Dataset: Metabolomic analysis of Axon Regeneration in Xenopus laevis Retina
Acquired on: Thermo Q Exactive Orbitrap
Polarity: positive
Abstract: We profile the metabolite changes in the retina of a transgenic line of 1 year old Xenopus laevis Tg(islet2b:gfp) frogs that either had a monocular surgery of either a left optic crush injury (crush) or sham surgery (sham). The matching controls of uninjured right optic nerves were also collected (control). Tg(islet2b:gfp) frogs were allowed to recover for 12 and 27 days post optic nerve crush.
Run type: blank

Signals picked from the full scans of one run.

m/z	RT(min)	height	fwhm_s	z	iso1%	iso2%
228.0726	4.28	6.7e4	14	-	-	-
366.1611	4.28	5.6e4	36	-	-	-
283.0177	4.28	4.0e4	7	-	-	-
109.0763	4.30	1.3e5	40	-	-	-
307.0620	4.30	1.2e5	13	-	-	-
293.0463	4.30	7.8e4	15	-	-	-
279.0845	4.30	5.3e4	42	-	-	-
278.1080	4.30	5.2e4	9	-	-	-
305.2511	4.30	4.3e4	41	-	-	-
212.1401	4.30	4.2e4	14	-	-	-
279.0838	4.32	5.8e4	22	-	-	-
226.0851	4.32	4.8e4	14	-	-	-
309.0595	4.32	4.7e4	6	-	-	-
178.1588	4.34	3.5e4	9	-	-	-
169.1333	4.36	1.8e5	21	-	-	-
154.9769	4.36	1.8e5	10	-	-	-
353.1449	4.36	1.5e5	18	-	-	-
275.1303	4.36	9.1e4	21	-	-	-
134.0811	4.36	6.9e4	50	-	-	-
236.1296	4.36	6.6e4	12	-	-	-
261.1304	4.36	6.3e4	13	-	-	-
146.1538	4.36	6.1e4	18	-	-	-
211.1305	4.36	5.8e4	20	-	-	-
142.1338	4.36	5.5e4	14	-	-	-
223.1914	4.36	5.5e4	13	-	-	-
143.0186	4.36	5.4e4	17	-	-	-
264.0918	4.36	5.2e4	9	-	-	-
210.0721	4.36	5.2e4	13	-	-	-
184.0622	4.36	5.2e4	16	-	-	-
546.3990	4.36	4.7e4	13	-	-	-
349.2690	4.36	4.5e4	15	-	-	-
323.9993	4.36	4.2e4	8	-	-	-
211.1395	4.36	4.0e4	12	-	-	-
225.0884	4.36	4.0e4	11	-	-	-
166.0478	4.36	3.9e4	10	-	-	-
178.1072	4.38	8.6e4	20	-	-	-
143.0814	4.38	6.3e4	47	-	-	-
89.0714	4.38	5.4e4	15	-	-	-
135.0790	4.38	3.7e4	8	-	-	-
237.0301	4.40	5.5e5	20	1	8	-
131.0815	4.40	4.5e5	21	-	-	-
256.0246	4.40	3.5e5	19	-	-	-
168.1129	4.40	3.3e5	41	-	-	-
244.0663	4.40	1.4e5	13	-	-	-
140.0947	4.40	1.3e5	22	-	-	-
224.1755	4.40	1.3e5	31	-	-	-
120.1020	4.40	1.2e5	12	-	-	-
223.0145	4.40	8.2e4	31	-	-	-
214.0142	4.40	7.5e4	22	-	-	-
172.1329	4.40	4.4e4	37	-	-	-
173.9563	4.40	4.0e4	12	-	-	-
180.1744	4.40	3.9e4	19	-	-	-
255.0406	4.40	3.7e4	10	-	-	-
287.0620	4.40	3.7e4	11	-	-	-
179.1275	4.40	3.6e4	10	-	-	-
222.0547	4.41	3.5e5	20	1	9	-
200.0228	4.41	3.4e5	19	-	-	-
181.9880	4.41	1.4e5	17	-	-	-
214.9981	4.41	8.9e4	20	-	-	-
326.0738	4.41	7.2e4	22	-	-	-
176.0916	4.41	6.3e4	23	-	-	-
338.0148	4.41	5.2e4	19	-	-	-
142.0918	4.41	5.0e4	22	-	-	-
167.0126	4.41	4.6e4	21	-	-	-
208.0391	4.41	4.4e4	19	-	-	-
98.0717	4.41	4.0e4	36	-	-	-
83.0532	4.43	1.4e5	8	-	-	-
279.5663	4.43	1.3e5	18	-	-	-
160.0966	4.43	9.6e4	27	-	-	-
227.0335	4.43	9.5e4	18	-	-	-
210.1292	4.43	8.3e4	15	-	-	-
140.0016	4.43	7.5e4	18	-	-	-
316.0822	4.43	6.2e4	21	-	-	-
107.0705	4.45	1.1e5	115	-	-	-
83.0751	4.45	4.4e4	24	-	-	-
116.0708	4.45	4.4e4	12	-	-	-
83.0733	4.45	3.7e4	16	-	-	-
81.0473	4.47	4.3e4	10	-	-	-
154.1225	4.47	3.9e4	33	-	-	-
260.0437	4.49	1.6e5	31	-	-	-
83.0813	4.49	8.9e4	28	-	-	-
206.1020	4.49	5.7e4	43	-	-	-
146.0810	4.49	4.7e4	37	-	-	-
211.1438	4.54	5.0e4	7	-	-	-
282.1906	4.54	3.9e4	30	-	-	-
230.2111	4.54	3.6e4	9	-	-	-
84.0579	4.56	4.1e5	11	-	-	-
104.0709	4.56	5.6e4	51	-	-	-
117.1024	4.58	3.8e4	24	-	-	-
234.1332	4.60	6.1e4	18	-	-	-
83.0567	4.62	1.9e5	8	-	-	-
165.1119	4.62	1.5e5	84	-	-	-
252.1801	4.62	8.8e4	42	-	-	-
83.0684	4.62	6.2e4	13	-	-	-
124.0968	4.64	5.4e5	168	-	-	-
83.0529	4.64	9.0e4	16	-	-	-
591.9366	4.64	4.6e4	24	-	-	-
192.1380	4.64	4.4e4	23	-	-	-
167.1177	4.64	4.2e4	24	-	-	-
202.1435	4.64	3.5e4	25	-	-	-
210.1697	4.65	4.5e5	172	-	-	-
83.0680	4.65	5.8e4	21	-	-	-
132.1019	4.67	1.1e5	42	-	-	-
178.1588	4.67	4.0e4	24	-	-	-
230.1747	4.67	4.0e4	24	-	-	-
206.1901	4.67	3.6e4	29	-	-	-
197.0005	4.69	4.1e5	5	-	-	-
84.0579	4.69	4.1e5	6	-	-	-
122.0812	4.69	9.4e4	18	-	-	-
238.0269	4.69	9.2e4	5	-	-	-
76.0762	4.69	4.8e4	29	-	-	-
279.1005	4.69	4.1e4	17	-	-	-
116.0708	4.69	3.5e4	21	-	-	-
93.1293	4.73	4.7e4	30	-	-	-
158.0963	4.73	4.5e4	24	-	-	-
244.1904	4.73	3.5e4	29	-	-	-
238.1645	4.75	6.4e4	110	-	-	-
213.1523	4.75	5.4e4	41	-	-	-
268.1750	4.75	5.2e4	29	-	-	-
85.0765	4.77	5.0e5	4	-	-	-
88.1126	4.77	4.1e5	42	-	-	-
183.1620	4.77	3.9e5	4	-	-	-
157.0970	4.77	3.3e5	29	-	-	-
279.0645	4.77	3.2e5	4	-	-	-
75.0940	4.77	3.2e5	5	-	-	-
196.1442	4.77	3.2e5	18	-	-	-
298.3099	4.77	2.6e5	8	-	-	-
286.0640	4.77	2.2e5	4	2	36	-
263.0884	4.77	1.6e5	9	-	-	-
130.0974	4.77	1.6e5	13	-	-	-
300.3255	4.77	1.6e5	4	-	-	-
99.0920	4.77	1.4e5	6	-	-	-
192.1228	4.77	1.1e5	20	-	-	-
318.2916	4.77	1.1e5	14	-	-	-
202.1799	4.77	1.1e5	15	-	-	-
185.1591	4.77	1.0e5	9	-	-	-
164.1279	4.77	8.7e4	20	-	-	-
125.0710	4.77	8.6e4	51	-	-	-
289.1406	4.77	8.0e4	10	-	-	-
155.1307	4.77	7.8e4	12	-	-	-
216.1955	4.77	7.4e4	4	-	-	-
81.9883	4.77	6.4e4	19	-	-	-
155.1540	4.77	6.2e4	17	-	-	-
154.0973	4.77	5.7e4	10	-	-	-
222.1486	4.77	5.3e4	13	-	-	-
389.1769	4.77	5.1e4	15	-	-	-
73.0767	4.77	4.8e4	5	-	-	-
132.1382	4.77	4.7e4	18	-	-	-
313.3207	4.77	4.2e4	15	-	-	-
310.2581	4.77	4.0e4	11	-	-	-
174.1487	4.77	3.9e4	9	-	-	-
194.1174	4.77	3.6e4	30	-	-	-
228.2682	4.77	3.5e4	15	-	-	-
261.1304	4.78	1.2e5	8	-	-	-
322.1349	4.78	7.3e4	13	-	-	-
277.1135	4.78	5.9e4	12	-	-	-
237.1693	4.78	5.0e4	46	-	-	-
290.1663	4.78	4.7e4	29	-	-	-
150.1123	4.78	4.0e4	20	-	-	-
140.1432	4.78	4.0e4	18	-	-	-
396.2080	4.78	3.9e4	11	-	-	-
338.2530	4.78	3.7e4	35	-	-	-
412.2027	4.78	3.6e4	10	-	-	-
197.0006	4.82	2.9e5	4	-	-	-
238.0270	4.82	8.4e4	5	-	-	-
164.1432	4.82	5.7e4	70	-	-	-
116.1071	4.84	4.8e5	93	-	-	-
238.2009	4.84	1.5e5	22	-	-	-
124.0758	4.84	1.4e5	43	-	-	-
236.1853	4.84	1.0e5	33	-	-	-
131.0637	4.84	9.0e4	41	-	-	-
241.1835	4.84	8.4e4	25	-	-	-
205.9934	4.84	7.5e4	16	-	-	-
194.1286	4.84	7.3e4	20	-	-	-
156.1130	4.84	6.5e4	15	-	-	-
384.1716	4.84	6.3e4	15	-	-	-
324.2375	4.84	6.1e4	27	-	-	-
299.3132	4.84	6.0e4	11	-	-	-
337.2771	4.84	5.8e4	16	-	-	-
184.1654	4.84	5.7e4	9	-	-	-
233.0782	4.84	5.2e4	16	-	-	-
157.1698	4.84	5.2e4	23	-	-	-
223.1537	4.84	5.1e4	37	-	-	-
187.1075	4.84	4.5e4	19	-	-	-
105.9539	4.84	4.3e4	17	-	-	-
298.1855	4.84	4.0e4	17	-	-	-
278.0805	4.84	3.9e4	50	-	-	-
264.1953	4.84	3.9e4	8	-	-	-
280.2113	4.84	3.8e4	25	-	-	-
346.3098	4.84	3.7e4	11	-	-	-
166.1224	4.84	3.5e4	19	-	-	-
167.0126	4.84	3.5e4	13	-	-	-
168.1229	4.86	3.4e5	109	-	-	-
71.0246	4.86	2.0e5	8	-	-	-
266.1957	4.86	2.0e5	46	1	12	-
163.1227	4.86	1.6e5	40	-	-	-
296.2063	4.86	1.0e5	28	-	-	-
143.0814	4.86	9.9e4	4	-	-	-
240.1438	4.86	9.1e4	25	-	-	-
91.0951	4.86	7.0e4	42	-	-	-
114.0664	4.86	7.0e4	16	-	-	-
77.0715	4.86	5.9e4	5	-	-	-
112.1123	4.86	5.7e4	34	-	-	-
164.1068	4.86	5.1e4	67	-	-	-
323.2980	4.86	4.8e4	30	-	-	-
91.8625	4.86	4.0e4	8	-	-	-
206.1537	4.86	3.7e4	28	-	-	-
224.1489	4.88	1.2e5	120	-	-	-
192.0615	4.88	4.7e4	11	-	-	-
286.2371	4.88	3.8e4	33	-	-	-
182.1385	4.89	3.1e5	108	1	7	-
136.1120	4.89	1.6e5	90	-	-	-
140.1068	4.89	7.6e4	83	-	-	-
173.0783	4.93	1.9e5	6	-	-	-
203.9952	4.93	1.6e5	17	-	-	-
144.1018	4.93	1.4e5	17	-	-	-
145.9853	4.93	1.3e5	24	-	-	-
103.9557	4.93	8.4e4	17	-	-	-
201.1095	4.93	4.1e4	6	-	-	-
313.1979	4.96	4.1e5	3	1	11	-
85.0765	4.96	3.3e5	3	-	-	-
331.2085	4.96	2.9e5	3	1	12	-
263.0885	4.96	1.8e5	3	-	-	-
271.1511	4.96	1.8e5	3	-	-	-
261.1305	4.96	1.7e5	4	-	-	-
255.1562	4.96	1.6e5	6	-	-	-
279.0701	4.96	1.4e5	3	-	-	-
305.1565	4.96	1.1e5	6	-	-	-
103.1314	4.96	1.1e5	28	-	-	-
259.1512	4.96	1.1e5	4	-	-	-
341.2657	4.96	1.0e5	4	-	-	-
245.1356	4.96	9.1e4	3	-	-	-
301.0747	4.96	8.3e4	3	-	-	-
315.1773	4.96	7.4e4	6	-	-	-
349.1826	4.96	7.3e4	13	-	-	-
355.2813	4.96	7.1e4	4	-	-	-
257.1355	4.96	6.7e4	16	-	-	-
327.2500	4.96	6.6e4	4	-	-	-
80.9484	4.96	6.5e4	6	-	-	-
301.1615	4.96	6.2e4	14	-	-	-
231.1199	4.96	4.9e4	5	-	-	-
314.3047	4.96	3.6e4	3	-	-	-
179.0350	5.02	1.4e5	8	-	-	-
129.1386	5.02	1.2e5	9	-	-	-
204.2199	5.02	8.5e4	9	-	-	-
162.0085	5.02	6.8e4	9	-	-	-
181.0332	5.02	6.4e4	7	-	-	-
307.1431	5.04	3.6e4	8	-	-	-
187.0939	5.09	8.5e4	9	-	-	-
90.9771	5.11	2.9e5	5	-	-	-
166.1072	5.11	2.7e5	9	1	5	-
158.9639	5.11	2.1e5	6	-	-	-
255.1562	5.11	1.4e5	9	1	13	-
213.1094	5.11	1.2e5	9	-	-	-
305.1477	5.11	8.9e4	9	-	-	-
80.9484	5.11	4.3e4	6	-	-	-
319.1633	5.13	2.8e5	8	-	-	-
172.9796	5.13	1.8e5	6	-	-	-
215.2228	5.13	1.5e5	9	-	-	-
104.9926	5.13	1.1e5	5	-	-	-
321.1588	5.13	1.1e5	9	-	-	-
90.0918	5.18	5.0e5	4	-	-	-
102.0553	5.18	4.6e5	4	-	-	-
217.1043	5.18	4.0e5	11	-	-	-
88.0762	5.18	4.0e5	4	-	-	-
352.1818	5.18	3.8e5	4	1	22	-
265.1443	5.18	3.7e5	4	-	-	-
130.1590	5.18	3.7e5	8	-	-	-
84.0642	5.18	3.4e5	4	-	-	-
114.1279	5.18	3.2e5	4	-	-	-
97.0400	5.18	3.2e5	4	-	-	-
104.1073	5.18	3.1e5	5	-	-	-
111.0919	5.18	3.0e5	7	1	7	-
337.1457	5.18	2.9e5	8	1	23	-
97.0764	5.18	2.9e5	4	-	-	-
79.9903	5.18	2.9e5	4	-	-	-
255.1562	5.18	2.6e5	3	1	17	-
82.0531	5.18	2.6e5	4	-	-	-
324.1506	5.18	2.5e5	4	1	23	-
173.0782	5.18	2.2e5	4	-	-	-
88.1125	5.18	2.2e5	4	-	-	-
102.0917	5.18	2.2e5	4	-	-	-
182.1901	5.18	2.0e5	9	1	12	-
222.1696	5.18	1.9e5	4	-	-	-
213.1094	5.18	1.9e5	3	-	-	-
268.2113	5.18	1.8e5	4	1	16	-
127.1230	5.18	1.8e5	4	-	-	-
251.1849	5.18	1.7e5	4	-	-	-
125.1073	5.18	1.6e5	4	-	-	-
250.2009	5.18	1.5e5	4	-	-	-
187.0938	5.18	1.5e5	3	-	-	-
75.0940	5.18	1.5e5	4	-	-	-
256.2994	5.18	1.4e5	11	-	-	-
286.0640	5.18	1.4e5	4	2	30	-
267.1425	5.18	1.4e5	9	1	16	-
138.0660	5.18	1.4e5	4	-	-	-
121.9744	5.18	1.3e5	4	-	-	-
69.0454	5.18	1.3e5	4	-	-	-
146.0187	5.18	1.3e5	8	-	-	-
196.1442	5.18	1.2e5	3	-	-	-
85.0765	5.18	1.2e5	4	-	-	-
212.1489	5.18	1.2e5	4	-	-	-
210.1696	5.18	1.2e5	4	-	-	-
87.0922	5.18	1.1e5	4	-	-	-
296.2427	5.18	9.5e4	4	-	-	-
341.2656	5.18	9.2e4	9	1	17	-
203.2278	5.18	9.1e4	3	-	-	-
308.2425	5.18	9.0e4	8	-	-	-
106.0396	5.18	8.8e4	4	-	-	-
332.3305	5.18	8.6e4	10	-	-	-
229.1407	5.18	8.4e4	8	-	-	-
342.1012	5.18	8.3e4	4	1	17	-
124.0968	5.18	8.3e4	4	-	-	-
257.1354	5.18	8.3e4	8	-	-	-
182.1385	5.18	8.2e4	4	-	-	-
116.1071	5.18	8.0e4	4	-	-	-
304.2993	5.18	7.8e4	11	1	16	-
310.1418	5.18	7.2e4	3	-	-	-
240.1802	5.18	6.8e4	4	-	-	-
168.1228	5.18	6.5e4	4	-	-	-
327.2500	5.18	6.5e4	11	1	19	-
144.1017	5.18	6.4e4	3	-	-	-
355.2812	5.18	6.4e4	11	-	-	-
84.0812	5.18	6.3e4	8	-	-	-
139.1228	5.18	6.3e4	8	-	-	-
259.1512	5.18	5.9e4	11	-	-	-
84.0579	5.18	5.6e4	4	-	-	-
199.9904	5.18	5.4e4	6	-	-	-
224.1852	5.18	5.2e4	4	-	-	-
266.1957	5.18	5.2e4	4	-	-	-
298.3099	5.18	5.1e4	11	1	21	-
168.1129	5.18	4.9e4	8	-	-	-
201.1095	5.18	4.9e4	8	-	-	-
336.3101	5.18	4.9e4	4	-	-	-
241.0491	5.18	4.9e4	4	-	-	-
165.0132	5.18	4.7e4	4	-	-	-
118.0863	5.18	4.6e4	3	-	-	-
322.2946	5.18	4.5e4	4	-	-	-
123.9715	5.18	4.5e4	4	-	-	-
158.1537	5.18	4.5e4	8	-	-	-
72.0814	5.18	4.4e4	4	-	-	-
204.2288	5.18	4.3e4	3	-	-	-
162.0085	5.18	4.2e4	4	-	-	-
129.1022	5.18	4.1e4	4	-	-	-
230.9380	5.18	4.0e4	9	-	-	-
329.3157	5.18	3.9e4	4	-	-	-
444.9286	5.18	3.9e4	12	-	-	-
197.2091	5.18	3.9e4	4	-	-	-
225.0716	5.18	3.8e4	5	-	-	-
82.0269	5.18	3.8e4	5	-	-	-
150.9976	5.18	3.8e4	4	-	-	-
101.0713	5.18	3.8e4	4	-	-	-
141.1384	5.18	3.6e4	9	-	-	-
178.1224	5.18	3.6e4	4	-	-	-
318.2916	5.18	3.6e4	9	-	-	-
300.3256	5.18	3.6e4	11	-	-	-
324.1572	5.18	3.5e4	3	-	-	-
326.2531	5.18	3.5e4	4	-	-	-
113.1075	5.24	5.3e5	3	-	-	-
196.2057	5.25	2.1e5	8	-	-	-
118.1228	5.25	2.0e5	6	-	-	-
240.9667	5.25	1.9e5	11	1	4	-
301.0747	5.25	8.1e4	10	1	17	-
103.9557	5.25	4.9e4	8	-	-	-
186.9951	5.25	4.8e4	8	-	-	-
322.9696	5.25	3.8e4	11	-	-	-
226.9511	5.27	5.0e5	11	1	3	-
158.9639	5.27	4.6e5	5	-	-	-
166.1072	5.27	4.5e5	5	1	7	-
319.1632	5.27	3.5e5	4	1	12	38
172.9795	5.27	3.0e5	5	1	4	-
215.2227	5.27	2.8e5	4	1	12	-
104.9926	5.27	2.3e5	5	-	-	-
129.1386	5.27	2.2e5	5	1	7	-
305.1476	5.27	1.8e5	4	-	-	-
204.2199	5.27	1.4e5	5	1	11	-
146.1650	5.27	1.2e5	4	-	-	-
308.9539	5.27	1.0e5	11	-	-	-
74.0958	5.27	9.6e4	5	-	-	-
216.9224	5.27	9.0e4	11	-	-	-
294.9384	5.27	7.4e4	16	-	-	-
307.1430	5.27	6.5e4	4	-	-	-
80.9484	5.27	6.3e4	5	-	-	-
264.1365	5.27	5.9e4	5	-	-	-
122.0812	5.27	5.8e4	5	-	-	-
188.0891	5.27	5.6e4	5	-	-	-
157.0970	5.27	5.5e4	8	-	-	-
196.0036	5.27	5.2e4	5	-	-	-
362.9256	5.27	3.8e4	16	-	-	-
202.1911	5.27	3.8e4	5	-	-	-
199.9904	5.36	4.7e4	8	-	-	-
226.9511	5.37	3.7e5	4	-	-	-
158.9639	5.37	2.4e5	3	-	-	-
255.1562	5.37	1.5e5	3	-	-	-
129.1386	5.37	1.1e5	3	-	-	-
213.1094	5.37	9.9e4	3	-	-	-
118.1228	5.37	9.7e4	3	-	-	-
187.0938	5.37	8.2e4	3	-	-	-
204.2199	5.37	6.3e4	3	-	-	-
305.1476	5.37	5.0e4	4	-	-	-
